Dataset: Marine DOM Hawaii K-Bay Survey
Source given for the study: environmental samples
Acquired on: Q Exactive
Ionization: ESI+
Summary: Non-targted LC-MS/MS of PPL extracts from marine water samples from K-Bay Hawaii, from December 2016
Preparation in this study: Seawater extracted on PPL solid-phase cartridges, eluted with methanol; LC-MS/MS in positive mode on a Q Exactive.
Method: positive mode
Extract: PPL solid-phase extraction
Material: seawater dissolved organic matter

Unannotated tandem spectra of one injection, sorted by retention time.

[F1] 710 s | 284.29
80.9481 = 0.405
85.1013 = 0.036
90.9767 = 0.468
102.0914 = 0.073
107.9669 = 1.000
116.1072 = 0.102
158.9644 = 0.087
175.9549 = 0.084
216.9230 = 0.040
243.2880 = 0.249

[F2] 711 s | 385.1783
86.0965 = 0.017
90.9769 = 0.005
95.0854 = 0.005
107.9670 = 0.025
385.1787 = 1.000

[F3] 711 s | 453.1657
189.0158 = 0.039
301.1405 = 0.124
371.1629 = 0.051
385.1788 = 0.786
386.1820 = 0.242
413.2180 = 0.036
413.2664 = 1.000

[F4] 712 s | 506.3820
81.0699 = 0.014
90.9769 = 0.017
91.0576 = 0.026
167.0554 = 0.042
300.0635 = 0.025
301.0603 = 0.052
302.0573 = 0.016
352.2277 = 0.016
371.1633 = 0.259
506.3823 = 1.000

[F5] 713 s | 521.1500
91.0575 = 0.254
149.0450 = 0.116
167.0556 = 0.335
299.0613 = 0.423
300.0618 = 0.307
301.0589 = 0.589
302.0597 = 0.107
346.9743 = 0.167
385.1788 = 1.000
386.1818 = 0.279

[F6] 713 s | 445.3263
213.1463 = 1.000
214.1498 = 0.082
399.2346 = 0.033
445.3282 = 0.771

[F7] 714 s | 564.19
95.0858 = 0.045
101.0710 = 0.149
158.9641 = 0.066
281.2951 = 0.371
282.2789 = 1.000
299.0603 = 0.063
299.3066 = 0.246
309.3260 = 0.247
310.3096 = 0.969
327.3373 = 0.194

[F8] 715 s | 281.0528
83.0858 = 0.297
91.0578 = 0.404
140.8745 = 0.257
266.9986 = 1.000
281.0502 = 0.527

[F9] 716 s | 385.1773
86.0967 = 0.011
90.9764 = 0.007
107.9666 = 0.036
147.0140 = 0.007
213.2366 = 0.007
253.1472 = 0.008
356.4342 = 0.006
368.3293 = 0.008
368.3834 = 0.007
385.1787 = 1.000

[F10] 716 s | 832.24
91.0575 = 0.706
167.0556 = 0.472
225.0432 = 0.257
239.0951 = 0.606
285.0092 = 0.475
299.0614 = 0.973
300.0613 = 0.181
355.0705 = 1.000
356.0711 = 0.275
359.0291 = 0.287

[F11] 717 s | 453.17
80.9481 = 0.033
90.9769 = 0.052
371.1628 = 0.125
385.1788 = 1.000
386.1820 = 0.310
413.2093 = 0.071
413.2684 = 0.042

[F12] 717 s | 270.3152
85.1012 = 0.010
90.9764 = 0.007
124.0870 = 0.006
135.0030 = 0.149
148.0869 = 0.007
184.8891 = 0.007
225.1103 = 0.007
270.3154 = 1.000

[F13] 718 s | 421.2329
80.9481 = 0.125
90.9768 = 0.139
146.9818 = 0.339
158.9644 = 0.083
203.0446 = 0.074
216.9230 = 0.090
221.0554 = 0.125
226.9521 = 0.067
321.1436 = 0.332
421.2329 = 1.000

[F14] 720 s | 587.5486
81.0316 = 0.021
87.0442 = 0.150
90.9769 = 0.025
216.9233 = 0.024
226.9519 = 0.027
283.2627 = 0.027
385.1789 = 0.175
453.1665 = 0.039
565.3812 = 0.025
587.5493 = 1.000

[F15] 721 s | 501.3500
90.9768 = 0.341
129.9875 = 0.295
158.9643 = 0.194
162.9986 = 0.299
226.9507 = 0.057
230.9857 = 0.131
255.1568 = 0.787
298.9728 = 0.113
419.3150 = 0.058
501.3482 = 1.000

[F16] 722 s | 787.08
87.0443 = 0.162
90.9767 = 0.343
107.9668 = 0.197
158.9644 = 0.493
226.9518 = 1.000
243.9416 = 0.338
362.9266 = 0.167
447.9050 = 0.157
659.1622 = 0.119
787.0829 = 0.239

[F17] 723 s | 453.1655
90.9765 = 0.045
371.1631 = 0.135
385.1789 = 1.000
386.1823 = 0.291
413.2119 = 0.048
413.2733 = 0.031

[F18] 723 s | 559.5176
109.0647 = 0.006
135.0033 = 0.010
148.9327 = 0.006
158.9643 = 0.009
218.9192 = 0.008
226.9521 = 0.007
268.9772 = 0.006
357.1504 = 0.009
385.1797 = 0.035
559.5181 = 1.000

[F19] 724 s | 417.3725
75.8780 = 0.068
90.9767 = 0.132
109.0798 = 0.079
120.0808 = 0.335
129.9874 = 0.363
417.3784 = 1.000

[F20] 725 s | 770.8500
90.9768 = 0.389
158.9642 = 0.479
226.9519 = 1.000
227.9550 = 0.052
294.9395 = 0.052
362.9269 = 0.232
430.9142 = 0.136

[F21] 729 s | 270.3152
124.0869 = 0.009
135.0029 = 0.222
184.8892 = 0.008
225.1093 = 0.007
270.3154 = 1.000

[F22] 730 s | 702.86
87.0441 = 0.035
90.9767 = 0.396
158.9642 = 0.547
226.9518 = 1.000
227.9553 = 0.046
294.9385 = 0.066
362.9266 = 0.215
430.9153 = 0.049

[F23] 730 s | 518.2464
87.0442 = 0.131
285.2029 = 0.249
286.2066 = 0.334
299.0613 = 0.250
376.3190 = 1.000
377.3237 = 0.339
390.3351 = 0.811
391.3371 = 0.232
393.2075 = 0.112
457.4382 = 0.094

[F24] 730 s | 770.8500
90.9767 = 0.401
158.9643 = 0.542
226.9518 = 1.000
227.9550 = 0.038
294.9386 = 0.047
362.9262 = 0.187
430.9141 = 0.092

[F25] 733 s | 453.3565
80.9480 = 0.149
90.9767 = 0.137
158.9645 = 0.074
247.2057 = 0.154
371.1625 = 0.329
372.1653 = 0.082
385.1778 = 0.474
386.1795 = 0.147
413.2705 = 0.135
453.3541 = 1.000

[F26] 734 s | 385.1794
86.0967 = 0.081
87.9770 = 0.096
107.9668 = 0.382
385.1786 = 1.000

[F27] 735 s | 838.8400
87.0443 = 0.066
90.9767 = 0.287
158.9642 = 0.432
226.9518 = 1.000
227.9541 = 0.033
294.9369 = 0.071
362.9262 = 0.288
430.9140 = 0.210

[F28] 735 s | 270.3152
85.1012 = 0.008
90.9767 = 0.010
124.0869 = 0.010
135.0028 = 0.243
148.0866 = 0.007
225.1094 = 0.011
270.3152 = 1.000

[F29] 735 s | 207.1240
83.0606 = 0.175
124.0870 = 0.275
148.0870 = 0.305
150.0664 = 0.069
165.1136 = 1.000
166.0977 = 0.317
166.1183 = 0.096
167.0801 = 0.075
190.0976 = 0.090
207.1245 = 0.294

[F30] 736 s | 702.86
87.0441 = 0.033
90.9767 = 0.367
158.9643 = 0.459
226.9518 = 1.000
227.9548 = 0.034
294.9383 = 0.050
362.9266 = 0.224
430.9149 = 0.049

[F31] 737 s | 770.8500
90.9768 = 0.364
158.9644 = 0.487
226.9518 = 1.000
227.9565 = 0.041
294.9390 = 0.043
362.9270 = 0.207
430.9142 = 0.101

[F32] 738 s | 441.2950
87.0442 = 0.211
90.9774 = 0.091
129.9876 = 0.113
170.0301 = 0.105
277.0699 = 0.099
398.3719 = 0.092
401.2879 = 0.181
441.2904 = 1.000

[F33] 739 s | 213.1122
87.9776 = 0.015
88.0757 = 0.022
129.0477 = 0.082
131.0269 = 0.018
137.0961 = 0.013
145.0428 = 0.145
179.0998 = 0.016
195.1311 = 0.086
197.1102 = 0.032
213.1132 = 1.000

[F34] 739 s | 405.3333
90.9766 = 0.095
135.0027 = 0.254
136.1678 = 0.040
184.8896 = 0.203
252.8762 = 0.061
360.3228 = 0.099
405.3356 = 1.000

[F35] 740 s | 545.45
90.9770 = 0.043
140.0564 = 0.025
158.9634 = 0.039
457.4374 = 0.166
458.4436 = 0.056
527.4440 = 0.300
528.4463 = 0.152
545.4509 = 1.000

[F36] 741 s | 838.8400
87.0443 = 0.047
90.9768 = 0.281
158.9643 = 0.395
226.9518 = 1.000
294.9391 = 0.049
362.9268 = 0.256
430.9138 = 0.181

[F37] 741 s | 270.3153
85.1015 = 0.012
90.9770 = 0.014
91.9266 = 0.009
124.0871 = 0.016
135.0030 = 0.235
148.0872 = 0.014
184.8883 = 0.008
225.1099 = 0.012
270.3154 = 1.000

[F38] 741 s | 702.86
90.9767 = 0.384
158.9643 = 0.476
226.9518 = 1.000
227.9551 = 0.036
294.9378 = 0.050
362.9267 = 0.195
430.9151 = 0.053

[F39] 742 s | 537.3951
90.9767 = 0.047
129.9878 = 0.094
167.0557 = 0.047
265.9624 = 0.063
281.2952 = 0.041
282.2780 = 0.135
299.0611 = 0.052
300.0613 = 0.056
301.0590 = 0.041
537.3950 = 1.000

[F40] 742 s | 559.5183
90.9769 = 0.016
218.9210 = 0.009
226.9519 = 0.009
230.8676 = 0.007
251.2657 = 0.007
297.7942 = 0.007
357.1488 = 0.008
359.3633 = 0.008
370.0438 = 0.007
559.5181 = 1.000

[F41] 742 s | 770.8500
90.9767 = 0.387
158.9643 = 0.474
226.9518 = 1.000
227.9550 = 0.040
294.9379 = 0.050
362.9269 = 0.213
430.9140 = 0.113

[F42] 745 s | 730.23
87.0441 = 0.367
446.9348 = 0.433
447.9363 = 0.201
450.9327 = 0.227
460.9522 = 0.619
464.9458 = 0.356
478.9645 = 0.365
506.9750 = 0.448
520.9554 = 1.000
521.9561 = 0.549

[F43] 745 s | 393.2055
80.9481 = 0.030
90.9767 = 0.163
91.9277 = 0.025
104.0081 = 0.040
116.0528 = 0.122
158.9641 = 0.091
172.1160 = 0.186
195.1227 = 0.027
362.2861 = 0.029
393.2051 = 1.000

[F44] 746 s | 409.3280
80.9477 = 0.057
90.9768 = 0.072
116.0529 = 0.241
156.1376 = 0.036
172.1155 = 0.368
210.0372 = 0.040
393.1422 = 0.038
409.3264 = 1.000

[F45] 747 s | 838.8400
87.0440 = 0.041
90.9767 = 0.272
158.9643 = 0.405
226.9519 = 1.000
294.9386 = 0.054
362.9271 = 0.234
430.9140 = 0.189

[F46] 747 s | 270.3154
90.9766 = 0.010
124.0871 = 0.026
135.0030 = 0.293
148.0870 = 0.011
225.1102 = 0.026
270.3154 = 1.000

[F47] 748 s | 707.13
90.9766 = 0.050
158.9643 = 0.050
162.9983 = 0.126
226.9522 = 0.107
230.9857 = 0.056
236.7334 = 0.030
298.9731 = 0.147
340.0721 = 0.031
398.1626 = 0.041
707.1339 = 1.000

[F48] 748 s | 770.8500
90.9767 = 0.323
158.9642 = 0.466
226.9517 = 1.000
227.9550 = 0.043
294.9378 = 0.039
362.9267 = 0.254
430.9141 = 0.128

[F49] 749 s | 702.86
87.0443 = 0.032
90.9767 = 0.320
158.9642 = 0.481
226.9518 = 1.000
227.9550 = 0.045
294.9386 = 0.051
362.9269 = 0.196
430.9155 = 0.048

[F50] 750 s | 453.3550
80.9482 = 0.034
90.9769 = 0.055
181.9501 = 0.024
253.1780 = 0.083
371.1628 = 0.079
372.1670 = 0.029
385.1787 = 0.030
413.2123 = 0.013
413.2672 = 0.053
453.3558 = 1.000

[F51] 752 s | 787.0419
87.0443 = 0.095
90.9767 = 0.416
107.9670 = 0.202
158.9642 = 0.585
175.9546 = 0.081
226.9516 = 1.000
243.9420 = 0.246
362.9260 = 0.163
447.9014 = 0.110
787.0342 = 0.076

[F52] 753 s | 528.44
90.9767 = 0.048
130.1591 = 0.018
158.9646 = 0.040
172.0363 = 0.011
226.9524 = 0.022
281.0550 = 0.011
393.2040 = 0.185
446.3323 = 0.011
521.8392 = 0.011
528.4399 = 1.000

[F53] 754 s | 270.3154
90.9769 = 0.013
124.0871 = 0.036
135.0030 = 0.338
225.1098 = 0.017
230.1400 = 0.013
270.3155 = 1.000

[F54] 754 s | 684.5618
85.1013 = 0.177
87.0441 = 0.132
89.0598 = 1.000
91.0575 = 0.084
97.1012 = 0.085
117.0909 = 0.080
133.0860 = 0.623
177.1120 = 0.170
226.9527 = 0.077
460.9525 = 0.069

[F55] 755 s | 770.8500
90.9767 = 0.335
158.9642 = 0.487
226.9517 = 1.000
227.9555 = 0.039
294.9375 = 0.043
362.9262 = 0.206
430.9134 = 0.097

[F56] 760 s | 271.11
90.9766 = 0.065
91.9280 = 0.043
135.0029 = 1.000
148.0865 = 0.050
149.0712 = 0.052
162.9983 = 0.239
225.1095 = 0.060
230.1404 = 0.724
231.1233 = 0.317
254.2476 = 0.201

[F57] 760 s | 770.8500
90.9768 = 0.379
158.9643 = 0.512
226.9518 = 1.000
227.9549 = 0.040
294.9391 = 0.046
362.9266 = 0.228
430.9138 = 0.112

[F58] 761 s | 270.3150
124.0874 = 0.013
135.0028 = 0.390
148.0873 = 0.016
225.1102 = 0.038
270.3153 = 1.000

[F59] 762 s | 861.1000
90.9769 = 0.168
91.0576 = 0.067
158.9644 = 0.158
163.0433 = 0.049
216.9232 = 0.093
226.9518 = 0.269
385.1779 = 0.055
733.1837 = 0.509
734.1850 = 0.422
861.0965 = 1.000

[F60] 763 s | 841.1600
87.0443 = 0.457
90.9768 = 0.286
158.9647 = 0.309
226.9513 = 0.452
362.8174 = 0.079
362.9270 = 0.083
533.2278 = 0.065
841.1505 = 1.000

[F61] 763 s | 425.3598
90.9765 = 0.031
162.9968 = 0.009
189.1641 = 0.009
191.8858 = 0.008
211.8236 = 0.009
357.1470 = 0.065
358.1485 = 0.009
385.1786 = 0.116
385.2289 = 0.016
425.3600 = 1.000

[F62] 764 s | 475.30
135.0027 = 0.223
251.0471 = 0.877
252.0500 = 0.117
270.9779 = 0.097
307.1092 = 0.724
308.1117 = 0.158
347.1798 = 0.039
363.1724 = 1.000
364.1764 = 0.296
419.2352 = 0.139

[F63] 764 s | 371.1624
90.9766 = 0.091
91.0575 = 0.082
125.9839 = 0.051
143.0044 = 0.041
202.0971 = 0.041
277.3130 = 0.049
285.0082 = 0.092
371.1640 = 1.000

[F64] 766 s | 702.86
87.0442 = 0.049
90.9767 = 0.367
158.9643 = 0.512
226.9518 = 1.000
227.9551 = 0.040
294.9385 = 0.060
362.9267 = 0.211
430.9143 = 0.047

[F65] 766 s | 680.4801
383.1409 = 0.309
439.2034 = 0.554
495.2659 = 1.000
496.2692 = 0.374
551.3285 = 0.492
552.3320 = 0.221
607.3912 = 0.464
608.3947 = 0.249
663.4540 = 0.253
664.4575 = 0.174

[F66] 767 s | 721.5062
87.0442 = 1.000
90.9768 = 0.298
91.9256 = 0.092
117.0910 = 0.099
158.9638 = 0.120
226.9516 = 0.252
505.4004 = 0.598
506.4022 = 0.086
519.2604 = 0.226
579.3602 = 0.065

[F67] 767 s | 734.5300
90.9767 = 0.441
158.9644 = 0.511
226.9519 = 1.000
294.9396 = 0.032
362.9273 = 0.147

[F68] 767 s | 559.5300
90.9767 = 0.047
91.9261 = 0.019
135.0021 = 0.016
158.9642 = 0.022
226.9515 = 0.018
357.1516 = 0.020
519.2615 = 0.436
559.5259 = 1.000

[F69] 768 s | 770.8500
90.9767 = 0.303
109.0764 = 0.031
158.9642 = 0.461
226.9517 = 1.000
227.9551 = 0.038
294.9389 = 0.051
362.9266 = 0.224
430.9144 = 0.111

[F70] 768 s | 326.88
90.9767 = 1.000
158.9643 = 0.142
310.3099 = 0.107

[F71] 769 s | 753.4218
87.0442 = 0.235
158.9639 = 0.031
226.9513 = 0.034
685.4361 = 1.000
686.4405 = 0.575

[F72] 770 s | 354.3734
82.9452 = 0.129
88.0760 = 0.019
90.9767 = 0.147
91.0576 = 0.017
158.9644 = 0.057
218.9199 = 0.032
284.2948 = 0.189
285.0101 = 0.018
285.2981 = 0.048
354.3735 = 1.000

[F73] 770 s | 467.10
133.0866 = 0.007
144.8746 = 0.006
162.0780 = 0.006
282.1751 = 0.006
283.1227 = 0.006
385.1805 = 0.022
389.0496 = 0.006
467.1024 = 1.000

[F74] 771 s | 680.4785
383.1411 = 0.293
439.2036 = 0.527
495.2661 = 1.000
496.2689 = 0.342
551.3290 = 0.469
552.3319 = 0.199
607.3914 = 0.449
608.3953 = 0.245
663.4541 = 0.251
664.4584 = 0.149

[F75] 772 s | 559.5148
90.9771 = 0.018
119.0859 = 0.009
135.0030 = 0.013
158.9646 = 0.010
226.9528 = 0.011
270.9801 = 0.011
519.2608 = 0.219
559.5198 = 1.000

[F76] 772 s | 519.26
80.9482 = 0.035
87.0443 = 0.060
90.9767 = 0.064
158.9649 = 0.021
162.9975 = 0.062
185.1542 = 0.094
210.1857 = 0.025
216.9247 = 0.022
298.9728 = 0.021
519.2617 = 1.000

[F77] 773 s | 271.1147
90.9768 = 0.022
135.0030 = 0.640
162.9979 = 0.134
225.1098 = 0.040
230.1403 = 0.452
231.1228 = 0.182
254.2476 = 0.085
271.1151 = 1.000

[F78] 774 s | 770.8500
90.9767 = 0.363
158.9643 = 0.505
226.9518 = 1.000
227.9551 = 0.035
294.9382 = 0.034
362.9268 = 0.223
430.9144 = 0.086

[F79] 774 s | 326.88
90.9767 = 1.000
158.9643 = 0.135
310.3101 = 0.105

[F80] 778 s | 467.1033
82.8890 = 0.019
87.0444 = 0.024
90.9768 = 0.039
91.9239 = 0.020
179.9549 = 0.018
249.1855 = 0.019
385.1783 = 0.039
449.2786 = 0.028
467.1022 = 1.000

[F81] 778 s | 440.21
87.0443 = 1.000
90.9767 = 0.130
107.9673 = 0.182
139.9511 = 0.243
182.9696 = 0.484
196.9857 = 0.252
372.1654 = 0.327
377.2104 = 0.868
378.2133 = 0.375
399.2081 = 0.312

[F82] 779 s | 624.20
80.9478 = 0.402
87.0441 = 0.379
90.9767 = 0.637
91.9255 = 0.065
158.9643 = 0.681
216.9230 = 0.910
226.9517 = 1.000
352.8016 = 0.045
352.8969 = 0.334
420.8871 = 0.042

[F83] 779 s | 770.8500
90.9767 = 0.354
158.9642 = 0.471
226.9517 = 1.000
227.9554 = 0.040
294.9371 = 0.043
362.9266 = 0.219
430.9143 = 0.094

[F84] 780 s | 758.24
91.0575 = 0.494
167.0555 = 0.225
225.0428 = 0.213
239.0953 = 0.212
299.0616 = 0.294
355.0702 = 0.429
359.0287 = 1.000
360.0291 = 0.308
429.0890 = 0.882
430.0893 = 0.382

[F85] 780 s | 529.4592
90.9767 = 0.755
158.9642 = 0.613
226.9518 = 0.516
529.4606 = 1.000

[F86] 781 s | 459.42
80.9482 = 0.054
90.9767 = 0.232
119.0856 = 0.259
129.9876 = 0.074
158.9642 = 0.140
282.2036 = 0.038
459.4184 = 1.000

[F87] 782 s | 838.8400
90.9767 = 0.261
158.9642 = 0.448
226.9518 = 1.000
227.9552 = 0.043
294.9385 = 0.049
362.9266 = 0.263
430.9142 = 0.193

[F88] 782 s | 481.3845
90.9768 = 0.122
107.9668 = 0.121
125.9364 = 0.024
139.9516 = 0.055
158.9638 = 0.058
182.9705 = 0.066
196.9856 = 0.159
377.2101 = 0.449
378.2136 = 0.123
481.3873 = 1.000

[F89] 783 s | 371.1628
80.9481 = 0.091
82.9451 = 0.626
90.9767 = 0.419
107.9668 = 0.697
124.0867 = 0.070
158.9644 = 0.154
175.9543 = 0.068
184.8890 = 0.031
218.9198 = 0.171
371.1630 = 1.000

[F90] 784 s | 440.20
82.9451 = 0.142
90.9767 = 1.000
107.9668 = 0.159
158.9643 = 0.337
196.9856 = 0.172
218.9205 = 0.113
226.9510 = 0.110
372.1656 = 0.237
377.2097 = 0.989
378.2137 = 0.265

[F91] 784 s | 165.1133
83.0605 = 0.211
107.0604 = 0.836
108.0636 = 0.069
124.0869 = 1.000
125.0710 = 0.083
125.0821 = 0.176
148.0869 = 0.960
149.0815 = 0.043
149.0904 = 0.089
165.1135 = 0.498

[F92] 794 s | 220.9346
90.9767 = 1.000
111.9683 = 0.270
119.0491 = 0.423
135.0442 = 0.147
139.9632 = 0.228
157.9738 = 0.257
163.0389 = 0.199
174.9850 = 0.314
178.1226 = 0.446
198.0184 = 0.186

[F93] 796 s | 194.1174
84.9599 = 0.039
107.0491 = 0.048
109.9587 = 0.063
111.9682 = 0.060
135.0440 = 0.553
136.0476 = 0.062
141.9704 = 0.041
142.9780 = 0.039
170.9726 = 0.077
194.1175 = 1.000

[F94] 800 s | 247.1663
84.9599 = 0.055
124.0870 = 1.000
125.0906 = 0.069
183.9229 = 0.030
201.9431 = 0.032
206.9491 = 0.043
223.9190 = 0.052
224.9276 = 0.321
224.9595 = 0.067
237.9079 = 0.114

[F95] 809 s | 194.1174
107.0489 = 0.038
109.9588 = 0.041
135.0441 = 0.592
136.0475 = 0.074
141.9705 = 0.077
142.9780 = 0.080
170.9731 = 0.139
171.0378 = 0.028
176.9718 = 0.045
194.1176 = 1.000

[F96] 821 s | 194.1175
82.9334 = 0.032
107.0492 = 0.039
128.9508 = 0.020
135.0441 = 0.569
136.0471 = 0.045
141.9703 = 0.067
142.9783 = 0.061
170.9731 = 0.134
176.9718 = 0.035
194.1176 = 1.000

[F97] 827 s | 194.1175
82.9335 = 0.027
107.0491 = 0.035
135.0441 = 0.465
136.0479 = 0.046
141.9705 = 0.074
142.9790 = 0.076
146.9619 = 0.015
170.9733 = 0.157
176.9724 = 0.037
194.1176 = 1.000

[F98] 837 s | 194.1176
82.9333 = 0.053
107.0492 = 0.038
128.9507 = 0.043
135.0441 = 0.478
136.0470 = 0.079
141.9703 = 0.151
142.9785 = 0.088
170.9732 = 0.211
176.9721 = 0.046
194.1176 = 1.000

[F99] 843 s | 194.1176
82.9335 = 0.037
89.0598 = 0.021
107.0493 = 0.047
135.0442 = 0.514
136.0475 = 0.052
141.9707 = 0.079
142.9780 = 0.073
147.9571 = 0.021
170.9729 = 0.178
194.1177 = 1.000

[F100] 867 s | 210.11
80.9481 = 0.090
95.0857 = 0.046
105.0337 = 0.053
127.0754 = 0.033
151.0391 = 0.186
186.9646 = 0.179
192.1019 = 0.500
193.1052 = 0.105
205.9303 = 0.038
210.1125 = 1.000

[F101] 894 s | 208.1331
84.9599 = 1.000
102.9704 = 0.241
125.9863 = 0.188
143.9970 = 0.433
149.0600 = 0.602
174.9852 = 0.276
184.9694 = 0.961
185.9279 = 0.154
203.9387 = 0.479
208.1333 = 0.396

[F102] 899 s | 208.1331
84.9599 = 1.000
102.9703 = 0.184
125.9862 = 0.127
143.9968 = 0.299
149.0598 = 0.788
174.9853 = 0.241
184.9693 = 0.996
185.9278 = 0.172
203.9382 = 0.488
208.1332 = 0.510

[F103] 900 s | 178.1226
95.0605 = 0.238
120.0555 = 0.046
137.0822 = 1.000
155.9747 = 0.052
